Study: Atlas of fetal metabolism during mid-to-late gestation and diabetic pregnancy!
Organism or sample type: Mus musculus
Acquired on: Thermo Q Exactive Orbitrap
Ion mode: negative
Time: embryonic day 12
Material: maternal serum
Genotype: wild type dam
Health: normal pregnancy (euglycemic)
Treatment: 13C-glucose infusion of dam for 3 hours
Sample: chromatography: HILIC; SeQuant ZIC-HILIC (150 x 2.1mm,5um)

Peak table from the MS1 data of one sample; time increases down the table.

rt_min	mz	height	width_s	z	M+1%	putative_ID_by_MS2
1.68	254.248	3.1e7	30	1	16
1.68	342.263	6.7e6	30	1	21
1.68	265.107	4.9e6	22	1	16
1.68	385.164	4.7e6	22	1	24
1.68	296.258	4.3e6	19	1	17
1.68	280.212	4.1e6	30	1	16
1.68	227.163	4.0e6	22	1	13
1.68	401.158	3.3e6	19	1	20
1.68	280.276	3.0e6	22	-	-
1.68	205.158	2.9e6	25	1	15
1.68	280.143	2.4e6	19	-	-
1.68	213.148	2.3e6	17	-	-
1.68	294.242	2.0e6	22	1	22
1.68	255.185	2.0e6	28	1	27
1.68	197.153	1.8e6	14	-	-
1.68	185.153	1.7e6	14	-	-
1.68	280.284	1.5e6	30	-	-
1.68	227.113	1.5e6	22	-	-
1.68	269.139	1.4e6	22	-	-
1.68	271.226	1.4e6	17	-	-
1.68	70.066	1.3e6	28	-	-
1.68	255.127	1.2e6	25	-	-
1.68	301.200	1.1e6	14	-	-
1.68	145.049	1.0e6	25	-	-
1.68	195.137	9.9e5	17	-	-
1.68	315.216	9.6e5	19	-	-
1.68	340.247	8.2e5	28	-	-
1.68	243.195	7.6e5	17	-	-
1.68	280.302	7.4e5	28	-	-
1.68	209.117	6.8e5	14	-	-
1.68	183.137	6.4e5	14	-	-
1.72	314.269	4.1e6	22	1	20
1.72	292.227	4.0e6	28	1	22
1.72	312.253	3.7e6	22	1	20
1.72	171.137	2.7e6	14	-	-
1.72	310.237	2.7e6	25	1	20
1.72	253.143	2.4e6	14	-	-
1.72	211.132	2.3e6	19	-	-
1.72	280.392	2.0e6	28	-	-
1.72	226.216	2.0e6	22	-	-
1.72	308.222	1.3e6	19	-	-
1.72	169.122	1.1e6	14	-	-
1.72	255.344	9.9e5	25	-	-
1.72	198.185	8.0e5	22	-	-
1.72	313.237	6.8e5	19	-	-
1.72	287.185	6.7e5	17	-	-
1.72	524.275	6.6e5	25	-	-
1.77	417.153	1.7e7	19	1	22
1.77	157.122	9.0e6	14	1	10
1.77	584.354	7.3e6	28	1	29
1.77	512.266	4.2e6	19	1	31
1.77	498.287	3.7e6	19	1	33
1.77	628.322	2.6e6	25	1	35
1.77	187.132	1.1e6	11	-	-
1.77	280.323	8.4e5	30	-	-
1.77	500.275	6.4e5	22	-	-
1.77	215.164	6.2e5	19	-	-
1.77	281.321	6.1e5	33	-	-
1.82	580.323	7.6e6	25	1	33
1.82	321.042	6.7e6	17	1	16
1.82	604.323	3.4e6	25	1	29
1.82	155.106	3.4e6	17	-	-
1.82	280.137	2.9e6	30	1	20
1.82	328.248	2.3e6	19	-	-
1.82	582.339	1.6e6	25	1	29
1.82	280.383	1.6e6	14	-	-
1.82	280.297	9.9e5	19	-	-
1.82	155.070	8.9e5	17	-	-
1.82	149.106	8.4e5	14	-	-
1.82	280.328	7.3e5	30	-	-
1.82	299.221	7.0e5	11	-	-
1.82	433.149	7.0e5	17	-	-
1.82	227.288	6.7e5	17	-	-
1.82	326.232	6.5e5	22	-	-
1.86	556.323	1.7e7	22	1	28
1.86	233.075	7.4e6	11	2	22
1.86	148.951	5.3e6	17	-	-
1.86	143.106	4.2e6	14	1	11
1.86	467.158	2.4e6	14	1	21
1.86	199.005	1.5e6	20	-	-
1.86	452.276	9.7e5	25	-	-
1.86	409.234	9.3e5	22	-	-
1.86	99.043	9.1e5	17	-	-
1.86	363.216	8.4e5	14	-	-
1.86	280.293	7.3e5	33	-	-
1.86	185.117	6.6e5	19	-	-
1.86	389.268	6.4e5	19	-	-
1.91	239.175	5.1e6	11	1	14
1.91	391.284	4.2e6	14	1	24
1.91	170.117	2.9e6	17	1	11
1.91	361.200	2.8e6	14	1	20
1.91	431.133	2.5e6	17	1	18
1.91	142.098	2.5e6	8	-	-
1.91	159.101	1.9e6	14	-	-
1.91	285.206	1.6e6	14	-	-
1.91	345.205	1.6e6	17	1	23
1.91	232.067	1.0e6	11	-	-
1.91	465.142	7.1e5	17	-	-
1.91	280.307	6.6e5	8	-	-
1.91	359.185	6.3e5	14	-	-
1.91	343.189	6.2e5	14	-	-
1.96	514.281	3.3e7	14	1	30
1.96	129.090	8.7e6	11	1	6
1.96	405.263	4.3e6	14	1	27	C24H37O5-
1.96	227.175	1.7e6	17	-	-
1.96	377.268	1.4e6	11	-	-
1.96	153.018	1.2e6	11	-	-
1.96	415.138	1.1e6	28	-	-
1.96	141.090	9.4e5	14	-	-
1.96	253.071	8.6e5	14	-	-
1.96	156.101	6.1e5	11	-	-
2.00	199.144	5.3e7	8	-	-
2.00	129.054	5.1e7	8	1	6
2.00	407.278	4.1e7	11	-	-
2.00	115.075	3.0e7	8	-	-
2.00	190.143	1.1e7	11	1	10
2.00	149.059	7.1e6	8	-	-
2.00	254.115	3.1e6	11	-	-
2.00	271.190	2.8e6	17	-	-
2.00	257.174	2.2e6	11	-	-
2.00	157.085	1.2e6	11	-	-
2.00	237.123	1.2e6	22	-	-
2.00	171.101	1.1e6	14	-	-
2.00	283.190	9.8e5	11	-	-
2.00	283.117	8.9e5	14	-	-
2.00	311.076	8.7e5	11	-	-
2.00	127.075	7.6e5	11	-	-
2.00	281.174	7.3e5	14	-	-
2.00	172.133	6.5e5	8	-	-
2.05	135.043	2.0e7	20	1	9
2.10	185.128	6.8e5	20	-	-
2.14	103.038	8.5e5	23	-	-
2.19	172.990	7.5e6	18	1	6
2.19	131.070	9.7e5	45	-	-
2.24	148.999	4.4e6	24	1	4
2.24	101.059	2.4e6	45	1	6
2.24	115.038	2.0e6	33	1	5
2.24	179.010	7.2e5	21	-	-
2.29	178.049	1.2e6	42	1	11
2.29	186.112	1.1e6	54	1	10
2.49	121.028	7.2e5	40	1	7
2.54	188.985	2.6e6	18	1	6
2.54	125.034	1.4e6	31	1	6
2.60	117.054	1.6e6	46	1	6
2.64	188.070	7.3e5	31	1	11
2.79	87.044	2.3e6	18	1	4
2.85	202.049	7.4e5	31	1	11
2.90	85.028	6.7e5	37	1	3
3.20	204.065	2.9e6	31	1	11
3.20	217.002	1.9e6	37	1	5
3.25	103.038	3.1e6	34	-	-
3.36	111.018	1.6e6	43	-	-
3.36	218.102	1.4e6	54	1	10
3.41	87.007	1.9e6	13	1	13
3.52	212.001	6.6e6	22	1	8
3.52	90.017	8.1e5	32	-	-
3.57	87.007	2.1e6	26	1	12
3.62	73.028	7.5e5	32	1	4
3.78	103.038	1.2e7	13	-	-
3.89	166.016	1.2e6	32	1	6
3.89	89.023	9.9e5	23	-	-
3.95	103.038	1.7e7	29	1	0
3.95	92.033	1.7e6	10	-	-
3.95	104.042	9.4e5	39	1	10
4.00	90.026	2.3e6	10	-	-
4.00	181.049	1.7e6	32	1	10
4.05	164.070	6.4e6	26	1	9
4.16	89.023	1.0e8	32	1	0
4.21	166.053	3.1e6	67	1	6
4.21	89.032	1.4e6	23	1	4
4.21	89.001	9.9e5	13	1	8
4.21	89.025	7.1e5	19	1	3
4.27	92.033	4.3e7	26	1	0
4.27	90.026	1.6e7	32	1	1
4.27	130.086	1.7e6	10	-	-
4.27	89.045	1.1e6	13	1	14
4.27	135.065	9.0e5	29	1	6
4.27	89.015	8.8e5	26	1	4
4.32	91.029	1.1e7	22	1	2
4.32	187.040	2.1e6	23	-	-
4.32	190.050	1.6e6	23	1	14
4.32	89.033	9.7e5	26	1	5
4.32	89.020	8.0e5	29	1	14
4.32	89.026	7.8e5	23	1	3
4.38	89.014	1.3e6	32	1	4
4.38	91.038	8.8e5	19	-	-
4.38	89.000	7.6e5	25	1	11
4.38	89.045	7.6e5	23	-	-
4.48	128.034	7.5e5	10	-	-
4.53	130.086	9.4e6	38	1	6
4.53	193.070	7.4e6	25	1	7
4.53	169.097	7.4e5	35	1	8
4.59	152.001	6.5e5	19	-	-
4.64	89.023	4.1e7	16	-	-
4.64	128.034	2.1e6	25	1	10
4.69	92.033	1.3e7	13	-	-
4.69	103.013	1.8e6	22	1	7
4.85	146.964	1.2e6	19	-	-
4.85	116.070	1.0e6	25	1	5
4.90	178.070	1.2e6	28	1	7
4.95	148.042	4.3e6	19	1	5
4.95	187.071	6.8e5	25	1	22
5.06	146.044	9.7e5	22	1	6
5.11	203.081	6.6e6	25	1	11
5.26	124.990	4.0e6	25	1	2
5.32	325.035	1.2e6	19	1	7
5.37	199.036	6.2e7	31	1	5
5.37	399.081	2.5e7	21	1	11
5.37	421.063	9.2e5	31	1	10
5.37	407.066	7.6e5	21	1	14
5.42	621.107	6.5e5	18	1	17
5.47	163.060	3.9e6	28	1	6
5.52	391.063	1.1e6	18	1	14
5.57	191.018	5.0e6	28	1	10
5.57	94.979	2.4e6	317	-	-
5.57	89.023	2.4e6	15	-	-
5.57	221.018	6.3e5	40	1	7
5.62	116.070	5.1e6	22	1	4
5.62	129.018	2.0e6	28	1	7
5.62	443.105	9.1e5	18	1	17
5.67	243.061	1.2e6	25	1	10	Pseudouridine, C9H12N2O6 [M-H]-
5.67	373.001	9.3e5	31	1	12
5.78	166.053	2.7e6	25	-	-
5.78	151.024	9.6e5	26	1	5
5.94	114.054	2.9e6	23	1	6
6.05	131.045	8.5e5	22	1	7
6.05	88.039	6.6e5	22	1	4
6.05	383.121	6.5e5	16	1	19	Tyrosine, C9H11NO3 [2M+Na-2H]-
6.10	180.065	5.4e6	22	1	10
6.26	222.097	1.0e6	22	1	9
6.26	101.023	6.8e5	22	1	5
6.37	166.053	2.1e6	26	-	-
6.37	173.092	1.7e6	19	1	7
6.53	167.019	2.0e7	16	-	-
6.59	335.048	6.6e6	23	1	11	C10H7N8O6-
6.59	96.968	3.0e6	10	-	-
6.64	80.915	1.4e6	13	-	-
6.64	78.917	1.2e6	13	-	-
6.69	167.019	3.4e7	13	1	6
6.69	135.028	7.0e6	16	1	7
6.69	98.965	4.3e6	10	-	-
6.69	246.946	3.7e6	16	1	7
6.69	254.881	7.4e5	23	-	-
6.69	252.883	6.6e5	23	-	-
6.80	208.933	3.4e6	16	-	-
6.80	210.930	1.4e6	16	-	-
6.80	330.917	6.3e5	16	1	25
6.85	80.915	2.5e6	22	-	-
6.85	78.917	2.3e6	22	-	-
6.85	280.102	2.3e6	15	-	-
6.85	286.123	2.2e6	15	1	5
6.85	217.046	1.7e6	19	1	13
6.85	238.959	1.6e6	15	1	4
6.85	236.962	1.5e6	19	-	-
6.85	281.106	7.6e5	15	-	-
6.90	96.968	2.8e7	25	1	1
6.90	157.035	2.0e7	15	1	4
6.90	118.049	8.0e6	9	1	4
6.90	193.012	4.2e6	18	1	4
6.90	246.056	1.4e6	31	1	9
6.90	308.097	9.1e5	15	1	18
6.90	92.926	8.8e5	28	-	-
6.90	94.923	6.6e5	28	-	-
6.95	219.045	3.3e6	40	-	-
6.95	203.066	1.6e6	16	1	7
7.01	215.031	7.3e7	37	-	-
7.01	221.052	6.5e7	40	1	0
7.01	217.029	2.4e7	37	-	-
7.01	216.035	2.3e7	37	-	-
7.01	217.038	1.6e7	37	-	-
7.01	218.041	1.2e7	37	-	-
7.01	218.032	7.2e6	37	-	-
7.01	220.048	6.1e6	37	-	-
7.01	154.060	5.5e6	9	1	14
7.01	219.035	5.0e6	37	-	-
7.01	220.039	4.0e6	37	-	-
7.01	258.981	3.6e6	22	-	-
7.01	265.001	3.6e6	18	-	-
7.01	260.979	3.6e6	22	-	-
7.01	266.999	3.4e6	18	-	-
7.01	222.045	2.0e6	40	-	-
7.01	259.984	1.2e6	22	-	-
7.01	261.982	1.2e6	22	-	-
7.01	262.986	8.5e5	18	-	-
7.01	260.987	8.2e5	18	-	-
7.01	263.989	6.6e5	22	1	21
7.01	261.991	6.5e5	18	-	-
7.06	195.050	2.0e7	19	-	-
7.06	196.053	5.0e6	19	-	-
7.06	197.056	3.4e6	19	-	-
7.06	381.070	3.0e6	16	1	11
7.06	198.060	2.7e6	19	-	-
7.06	201.070	1.3e6	19	-	-
7.06	199.063	7.0e5	19	-	-
7.11	154.061	1.3e7	12	1	6
7.11	190.031	1.6e6	16	2	13
7.11	165.039	1.4e6	22	1	9
7.21	119.033	1.7e6	16	-	-
7.21	130.049	7.2e5	16	-	-
7.26	89.023	5.0e6	19	-	-
7.26	373.123	2.8e6	38	1	34
7.26	379.144	1.2e6	38	-	-
7.26	369.109	8.0e5	38	-	-
7.26	370.113	7.6e5	38	-	-
7.32	130.061	7.5e6	19	1	4
7.32	88.039	6.8e6	19	1	5
7.32	310.124	2.1e6	19	-	-
7.32	316.144	1.7e6	19	-	-
7.32	367.103	1.4e6	38	-	-
7.32	368.106	9.1e5	34	-	-
7.32	311.128	7.7e5	19	-	-
7.37	92.033	5.0e6	31	-	-
7.37	101.023	2.5e6	31	-	-
7.37	71.012	1.6e6	31	-	-
7.37	167.064	1.4e6	31	-	-
7.37	124.022	1.1e6	16	1	9
7.37	182.065	1.1e6	31	-	-
7.37	143.033	1.0e6	31	-	-
7.37	124.001	1.0e6	22	-	-
7.37	124.041	1.0e6	19	-	-
7.37	313.134	9.7e5	22	1	25
7.37	91.029	7.7e5	31	-	-
7.37	115.029	6.6e5	31	-	-
7.42	124.006	1.3e8	19	1	2
7.42	310.090	6.1e6	19	1	2
7.42	304.069	6.1e6	19	1	34
7.42	185.075	6.1e6	31	-	-
7.42	179.055	5.9e6	31	-	-
7.42	249.021	4.9e6	19	1	4
7.42	118.040	3.0e6	31	-	-
7.42	113.023	3.0e6	31	-	-
7.42	105.036	2.1e6	31	-	-
7.42	119.033	2.0e6	19	-	-
7.42	123.047	1.8e6	31	-	-
7.42	180.058	1.8e6	31	-	-
7.42	74.022	1.7e6	31	-	-
7.42	365.138	1.5e6	28	1	35
7.42	161.044	1.4e6	31	-	-
7.42	181.061	1.3e6	31	-	-
7.42	307.079	1.1e6	19	1	27
7.42	90.026	1.0e6	31	-	-
7.42	114.026	9.6e5	31	-	-
7.42	125.005	8.8e5	22	-	-
7.42	149.053	8.6e5	31	-	-
7.42	79.955	7.7e5	19	-	-
7.42	359.118	7.2e5	28	-	-
7.42	371.158	6.8e5	28	-	-
7.42	102.026	6.8e5	31	-	-
7.42	221.043	6.4e5	12	-	-
7.47	346.054	2.2e6	19	1	12
7.47	124.020	1.3e6	12	-	-
7.47	123.968	1.2e6	19	-	-
7.52	145.060	4.2e7	19	-	-
7.52	146.064	8.7e6	19	-	-
7.52	147.067	7.0e6	19	-	-
7.52	331.144	4.8e6	19	1	21
7.52	325.124	4.7e6	19	-	-
7.52	326.127	2.5e6	19	-	-
7.52	148.070	2.4e6	19	1	19
7.52	327.130	2.3e6	19	-	-
7.52	328.134	1.6e6	19	-	-
7.52	271.003	1.3e6	22	-	-
7.52	127.050	1.1e6	19	-	-
7.52	123.990	1.1e6	13	-	-
7.52	329.137	7.7e5	19	-	-
7.52	330.140	7.5e5	19	-	-
7.52	292.057	6.9e5	16	1	23
7.57	131.045	3.2e6	19	1	6
7.57	165.018	6.8e5	46	-	-
7.68	215.066	1.2e7	12	1	8
7.68	247.092	8.7e6	12	1	9
7.68	286.059	7.8e6	21	-	-
7.68	292.079	6.7e6	21	-	-
7.68	132.029	6.1e6	12	1	4
7.68	287.063	2.7e6	21	-	-
7.68	288.066	1.8e6	21	-	-
7.68	289.069	1.4e6	21	1	26
7.68	263.008	1.4e6	15	-	-
7.68	245.011	1.2e6	15	1	8
7.68	275.022	9.1e5	15	1	9
7.68	305.098	9.0e5	12	-	-
7.83	509.091	1.5e6	17	1	41
7.83	515.111	1.3e6	17	1	12
7.83	163.990	6.6e5	11	2	35
7.87	989.102	1.6e6	15	1	35
7.87	328.866	1.5e6	14	-	-
7.87	329.092	1.5e6	20	1	9
7.87	329.045	1.5e6	18	-	-
7.87	164.064	1.4e6	9	2	12
7.87	163.953	1.4e6	11	-	-
7.87	164.031	1.3e6	11	2	11
7.87	291.134	1.1e6	27	1	10
7.87	290.947	8.6e5	14	-	-
7.87	351.010	7.9e5	20	-	-
7.87	824.083	7.7e5	14	2	52
7.87	164.016	6.9e5	20	-	-
7.92	329.029	3.2e8	18	1	10
7.92	164.010	2.0e8	18	2	11
7.92	291.082	1.8e8	24	1	10
7.92	659.065	1.6e7	15	1	23
